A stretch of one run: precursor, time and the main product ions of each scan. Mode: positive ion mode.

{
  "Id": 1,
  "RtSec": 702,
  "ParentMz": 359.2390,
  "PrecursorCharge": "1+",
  "moz": [167.112,185.109,285.254,299.069,303.264,313.292,315.138,316.108,327.253,329.155,341.311],
  "ab": [4,29,6,100,11,16,19,6,41,5,41]
}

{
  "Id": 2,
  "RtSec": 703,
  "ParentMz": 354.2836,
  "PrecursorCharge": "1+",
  "moz": [175.115,337.349],
  "ab": [100,23]
}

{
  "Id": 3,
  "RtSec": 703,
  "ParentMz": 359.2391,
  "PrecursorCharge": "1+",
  "moz": [167.086,185.063,226.208,269.100,273.208,285.051,299.062,299.784,301.363,303.239,313.291,314.326,315.258,317.034,323.316,327.207,327.990,331.280,340.406,341.277,342.345,345.248],
  "ab": [8,31,5,5,5,11,100,4,4,10,12,9,11,7,8,45,5,8,41,57,9,5]
}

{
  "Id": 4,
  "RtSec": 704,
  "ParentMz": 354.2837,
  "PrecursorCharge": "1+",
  "moz": [103.124,175.117,337.346],
  "ab": [100,87,20]
}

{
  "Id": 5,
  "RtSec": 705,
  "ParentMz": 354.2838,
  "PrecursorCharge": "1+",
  "moz": [103.081,175.110,337.298],
  "ab": [100,79,18]
}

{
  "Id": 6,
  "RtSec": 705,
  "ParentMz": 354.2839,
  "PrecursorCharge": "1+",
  "moz": [103.075,175.077,337.309],
  "ab": [100,82,20]
}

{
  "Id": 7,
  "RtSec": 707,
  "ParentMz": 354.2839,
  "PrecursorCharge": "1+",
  "moz": [103.131,175.093,337.205],
  "ab": [100,83,24]
}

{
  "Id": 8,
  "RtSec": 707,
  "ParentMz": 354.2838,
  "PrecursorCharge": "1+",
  "moz": [103.086,175.101,337.293],
  "ab": [100,79,20]
}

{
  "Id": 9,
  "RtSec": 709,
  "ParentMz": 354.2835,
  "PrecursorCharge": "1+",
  "moz": [103.121,175.103,337.364],
  "ab": [100,83,22]
}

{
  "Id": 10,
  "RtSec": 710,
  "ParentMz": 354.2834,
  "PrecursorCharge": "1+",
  "moz": [103.109,175.123,337.203],
  "ab": [100,82,25]
}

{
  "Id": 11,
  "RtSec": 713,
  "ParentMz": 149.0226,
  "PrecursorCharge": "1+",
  "moz": [93.128,105.068,107.144,116.989,119.044,121.046,131.053],
  "ab": [10,7,18,100,23,87,6]
}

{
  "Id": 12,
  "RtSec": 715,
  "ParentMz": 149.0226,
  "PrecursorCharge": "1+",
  "moz": [85.118,105.116,107.121,117.065,119.103,121.016,121.951,131.173,145.003],
  "ab": [7,6,16,100,39,88,6,17,5]
}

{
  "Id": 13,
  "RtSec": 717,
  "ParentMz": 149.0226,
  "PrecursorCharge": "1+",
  "moz": [85.109,105.123,116.986,119.040,121.124],
  "ab": [4,6,100,36,94]
}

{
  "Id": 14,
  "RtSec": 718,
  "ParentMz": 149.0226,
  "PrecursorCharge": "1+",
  "moz": [84.985,93.032,105.063,116.973,118.908,121.053,122.022,131.066],
  "ab": [5,10,5,100,35,76,7,10]
}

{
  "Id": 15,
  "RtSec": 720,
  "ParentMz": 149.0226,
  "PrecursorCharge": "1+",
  "moz": [93.076,105.059,117.007,118.967,121.062,122.133,131.162,144.977],
  "ab": [10,7,100,25,70,5,8,5]
}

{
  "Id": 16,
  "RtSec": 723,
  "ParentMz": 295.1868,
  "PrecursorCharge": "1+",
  "moz": [183.054,223.100,232.904,251.150,254.255,263.242,264.229,265.060,267.214,277.285],
  "ab": [51,5,100,12,4,24,4,15,7,38]
}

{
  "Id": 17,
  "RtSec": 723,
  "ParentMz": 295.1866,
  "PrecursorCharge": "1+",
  "moz": [183.074,223.157,232.936,249.282,251.113,252.207,259.320,263.032,265.137,267.201,280.339],
  "ab": [65,5,100,4,8,4,4,21,15,9,5]
}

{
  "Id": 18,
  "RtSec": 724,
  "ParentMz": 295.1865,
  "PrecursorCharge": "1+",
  "moz": [183.075,218.980,232.862,233.951,237.168,245.263,249.140,250.935,259.142,263.307,265.023,267.229,277.276],
  "ab": [94,5,100,5,4,5,4,7,4,13,15,5,39]
}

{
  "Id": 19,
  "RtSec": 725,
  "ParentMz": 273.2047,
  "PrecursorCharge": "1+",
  "moz": [111.153,129.044,143.068,161.070,241.157],
  "ab": [4,7,75,100,18]
}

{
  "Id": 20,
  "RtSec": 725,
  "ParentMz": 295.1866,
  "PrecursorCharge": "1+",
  "moz": [183.066,232.866,235.222,239.226,251.032,263.283,265.145,267.225,277.278,280.215],
  "ab": [82,100,4,5,8,16,10,6,31,6]
}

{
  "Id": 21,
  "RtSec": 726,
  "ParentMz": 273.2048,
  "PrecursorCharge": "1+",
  "moz": [111.071,129.128,143.060,161.079,241.135],
  "ab": [4,5,78,100,17]
}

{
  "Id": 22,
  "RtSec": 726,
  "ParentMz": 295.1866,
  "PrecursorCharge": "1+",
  "moz": [183.044,232.903,249.186,251.129,253.230,262.289,263.267,264.150,265.142,277.270],
  "ab": [100,82,5,9,5,5,15,5,12,33]
}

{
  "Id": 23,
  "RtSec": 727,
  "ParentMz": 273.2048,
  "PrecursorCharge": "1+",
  "moz": [129.047,143.080,161.082,241.147],
  "ab": [6,72,100,15]
}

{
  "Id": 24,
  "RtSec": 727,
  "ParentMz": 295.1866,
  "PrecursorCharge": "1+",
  "moz": [183.058,232.964,233.993,249.291,250.768,263.310,265.175,267.253],
  "ab": [100,79,5,7,5,10,13,7]
}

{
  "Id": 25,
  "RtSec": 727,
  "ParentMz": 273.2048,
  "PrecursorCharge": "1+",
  "moz": [111.042,129.091,143.068,161.078,241.159],
  "ab": [4,6,73,100,16]
}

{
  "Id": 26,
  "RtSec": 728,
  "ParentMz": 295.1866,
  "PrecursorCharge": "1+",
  "moz": [183.041,219.031,232.863,233.903,251.160,263.310,265.150,267.100,277.318],
  "ab": [98,4,100,5,5,9,16,4,27]
}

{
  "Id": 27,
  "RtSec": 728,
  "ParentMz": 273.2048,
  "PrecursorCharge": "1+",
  "moz": [129.067,143.087,161.087,241.185],
  "ab": [6,74,100,19]
}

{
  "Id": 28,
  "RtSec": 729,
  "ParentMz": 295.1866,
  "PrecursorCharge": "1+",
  "moz": [183.058,232.883,237.234,251.055,263.272,264.215,265.185,267.241,277.290],
  "ab": [76,100,5,9,22,9,13,4,22]
}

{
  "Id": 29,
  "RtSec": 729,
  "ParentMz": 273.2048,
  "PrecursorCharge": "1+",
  "moz": [129.095,143.139,161.126,241.259],
  "ab": [7,73,100,15]
}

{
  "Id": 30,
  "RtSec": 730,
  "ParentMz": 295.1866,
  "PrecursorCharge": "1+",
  "moz": [183.112,232.953,233.943,252.227,262.308,263.288,265.080,267.289,277.342],
  "ab": [77,100,4,5,5,14,15,5,30]
}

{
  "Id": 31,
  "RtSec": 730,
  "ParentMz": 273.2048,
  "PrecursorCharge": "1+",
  "moz": [129.130,143.077,161.109,241.212],
  "ab": [5,71,100,17]
}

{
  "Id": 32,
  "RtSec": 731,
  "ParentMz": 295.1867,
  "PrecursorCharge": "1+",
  "moz": [183.059,232.917,233.883,251.010,265.046,277.259,280.285],
  "ab": [59,100,8,10,10,25,4]
}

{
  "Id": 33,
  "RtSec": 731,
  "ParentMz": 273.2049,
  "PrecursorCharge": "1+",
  "moz": [111.082,143.086,161.090,241.221],
  "ab": [4,69,100,18]
}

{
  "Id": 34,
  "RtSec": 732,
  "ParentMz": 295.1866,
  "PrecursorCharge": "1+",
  "moz": [183.074,232.946,234.046,249.235,250.245,251.127,253.318,263.157,265.077,267.237,277.304],
  "ab": [74,100,6,4,6,10,6,13,11,6,32]
}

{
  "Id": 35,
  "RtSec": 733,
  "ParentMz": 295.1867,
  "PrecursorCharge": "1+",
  "moz": [183.054,232.922,233.912,251.101,263.279,264.130,265.103,267.072],
  "ab": [60,100,6,8,8,6,11,6]
}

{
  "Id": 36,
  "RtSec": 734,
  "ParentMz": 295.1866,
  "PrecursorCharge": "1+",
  "moz": [183.027,232.849,233.822,250.941,263.176,265.023,277.225],
  "ab": [51,100,6,9,11,8,26]
}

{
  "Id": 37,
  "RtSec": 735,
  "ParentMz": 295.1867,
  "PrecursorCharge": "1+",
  "moz": [183.054,232.945,233.974,251.095,263.154,264.263,265.158,267.330,277.303],
  "ab": [50,100,5,5,19,4,7,4,17]
}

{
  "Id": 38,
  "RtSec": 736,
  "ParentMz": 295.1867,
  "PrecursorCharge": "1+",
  "moz": [183.056,232.911,233.881,251.038,262.281,263.240,265.114,277.246,280.296],
  "ab": [34,100,5,9,4,11,9,15,4]
}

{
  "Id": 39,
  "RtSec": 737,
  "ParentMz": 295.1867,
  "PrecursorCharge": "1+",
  "moz": [183.107,232.898,233.935,238.125,251.042,263.125,264.203,265.128,277.253],
  "ab": [30,100,6,5,8,16,5,12,18]
}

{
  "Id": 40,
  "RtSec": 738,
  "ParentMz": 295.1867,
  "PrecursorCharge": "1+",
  "moz": [183.040,232.881,233.882,251.091,263.209,265.087,277.246],
  "ab": [21,100,7,7,9,8,13]
}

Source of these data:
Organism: Homo sapiens
Instrument: LTQ Orbitrap Velos (Thermo Scientific)
Material: maternal plasma
Data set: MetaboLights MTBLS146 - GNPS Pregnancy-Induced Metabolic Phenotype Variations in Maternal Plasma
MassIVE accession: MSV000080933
